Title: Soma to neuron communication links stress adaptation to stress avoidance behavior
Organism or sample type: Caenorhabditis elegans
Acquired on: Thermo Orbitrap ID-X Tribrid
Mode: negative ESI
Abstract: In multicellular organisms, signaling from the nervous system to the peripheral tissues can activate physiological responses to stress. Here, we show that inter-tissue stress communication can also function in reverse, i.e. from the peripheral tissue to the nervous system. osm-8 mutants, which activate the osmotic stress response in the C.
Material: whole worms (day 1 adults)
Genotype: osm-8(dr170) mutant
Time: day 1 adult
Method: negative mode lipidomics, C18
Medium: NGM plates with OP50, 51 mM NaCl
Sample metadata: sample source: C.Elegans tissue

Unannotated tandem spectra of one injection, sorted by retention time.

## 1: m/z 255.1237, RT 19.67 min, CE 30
strong (>30%): 173.045

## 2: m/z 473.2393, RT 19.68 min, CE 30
strong (>30%): 59.014
medium (5-30%): 135.955 189.093 221.987 329.970

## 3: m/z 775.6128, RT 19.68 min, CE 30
strong (>30%): 303.235 305.249 306.251 715.594
medium (5-30%): 152.997 213.965 304.238 310.998 441.246 716.595
weak (<5%): 134.930 135.139

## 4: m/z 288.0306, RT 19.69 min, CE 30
strong (>30%): 59.014
medium (5-30%): 203.973 227.973
weak (<5%): 228.980

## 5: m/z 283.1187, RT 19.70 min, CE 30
strong (>30%): 283.264
weak (<5%): 282.253 283.199 283.347

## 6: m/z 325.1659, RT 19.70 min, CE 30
strong (>30%): 62.073 257.104 265.714

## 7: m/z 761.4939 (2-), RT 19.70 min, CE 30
strong (>30%): 279.234 303.234 305.248
medium (5-30%): 152.997 156.912 174.675 192.329 281.249 306.252 306.498 359.426 519.437

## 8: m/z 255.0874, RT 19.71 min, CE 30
strong (>30%): 173.046

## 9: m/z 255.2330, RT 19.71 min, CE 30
strong (>30%): 255.233
weak (<5%): 173.046

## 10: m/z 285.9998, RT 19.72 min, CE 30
strong (>30%): 59.014
medium (5-30%): 159.814

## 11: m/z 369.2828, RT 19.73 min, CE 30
strong (>30%): 59.014 99.009 369.288
medium (5-30%): 53.958 69.977 107.912

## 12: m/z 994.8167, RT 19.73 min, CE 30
strong (>30%): 267.233 279.233 281.249 994.811
medium (5-30%): 253.218 269.250 280.235 282.254 730.575
weak (<5%): 258.951 265.217 268.237 283.263 295.264 406.275 421.290 816.209

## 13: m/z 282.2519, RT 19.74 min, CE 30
strong (>30%): 282.252
medium (5-30%): 62.498 156.848 201.026

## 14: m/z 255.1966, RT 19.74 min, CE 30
strong (>30%): 255.233
medium (5-30%): 255.199
weak (<5%): 255.163 255.259

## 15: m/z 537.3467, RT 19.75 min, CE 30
strong (>30%): 58.788 59.014 61.988 66.485 69.451 77.673 112.253 120.394 259.595 315.409 319.505 477.329

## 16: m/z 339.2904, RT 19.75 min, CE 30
strong (>30%): 339.288
medium (5-30%): 135.046 193.918 282.310

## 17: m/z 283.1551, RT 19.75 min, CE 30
strong (>30%): 283.264
weak (<5%): 283.199

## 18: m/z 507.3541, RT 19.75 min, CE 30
strong (>30%): 59.014 61.988 358.997 412.258

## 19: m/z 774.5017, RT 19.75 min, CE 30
strong (>30%): 303.235 305.249
medium (5-30%): 89.092 152.996 305.290 306.252 441.241 441.444 684.962 715.594

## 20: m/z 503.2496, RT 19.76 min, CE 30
strong (>30%): 59.014 80.015 87.930 225.094 345.787

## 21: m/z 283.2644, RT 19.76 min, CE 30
strong (>30%): 283.264
weak (<5%): 283.198 283.347

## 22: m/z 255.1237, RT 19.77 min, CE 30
strong (>30%): 173.045

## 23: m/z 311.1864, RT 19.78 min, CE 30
strong (>30%): 223.208

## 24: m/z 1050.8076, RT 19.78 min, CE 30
strong (>30%): 281.248 968.803
medium (5-30%): 161.806 220.982 253.217 282.253 314.744 353.370 419.728 587.437 969.814

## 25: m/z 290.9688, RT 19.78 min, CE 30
strong (>30%): 61.988
medium (5-30%): 59.014 127.002 224.871

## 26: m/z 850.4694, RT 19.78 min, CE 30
strong (>30%): 138.066 322.056 659.534

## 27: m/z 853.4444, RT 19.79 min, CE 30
strong (>30%): 465.254 793.571
medium (5-30%): 113.061 253.219 281.250 318.858 740.621

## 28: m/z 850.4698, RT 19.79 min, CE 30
strong (>30%): 172.246 275.879 370.473 585.595

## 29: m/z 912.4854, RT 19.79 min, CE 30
strong (>30%): 121.029
weak (<5%): 122.033 131.080

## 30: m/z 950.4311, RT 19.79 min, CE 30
strong (>30%): 100.934 158.976
medium (5-30%): 159.977 326.783 341.050 396.988 402.356 412.405 893.305
weak (<5%): 203.866

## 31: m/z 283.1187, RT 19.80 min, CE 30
strong (>30%): 283.264
weak (<5%): 282.251 283.199 283.347

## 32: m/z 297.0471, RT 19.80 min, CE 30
strong (>30%): 57.088 149.098 176.229 297.048

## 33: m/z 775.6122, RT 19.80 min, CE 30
strong (>30%): 305.250 715.590
medium (5-30%): 152.996 303.235 306.255 716.595

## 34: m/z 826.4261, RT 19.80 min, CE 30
strong (>30%): 125.303 133.519 372.617 498.026 589.289 794.230

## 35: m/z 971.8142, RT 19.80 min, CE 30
strong (>30%): 281.249 282.252 545.355 563.482 639.629 971.827

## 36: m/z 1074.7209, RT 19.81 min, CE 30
strong (>30%): 283.264
medium (5-30%): 178.381 212.021

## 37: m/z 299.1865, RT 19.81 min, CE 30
strong (>30%): 59.014 217.003
medium (5-30%): 87.009

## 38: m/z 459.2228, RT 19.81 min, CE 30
strong (>30%): 59.014 112.937 323.392 459.229

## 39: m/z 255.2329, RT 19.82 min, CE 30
strong (>30%): 255.233
weak (<5%): 173.046

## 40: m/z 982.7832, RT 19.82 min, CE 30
strong (>30%): 255.233 267.233 269.249 281.249 982.785
medium (5-30%): 241.218 253.217 268.236 295.264 406.273
weak (<5%): 267.197 267.260 282.252 283.264 462.300 718.544 732.553
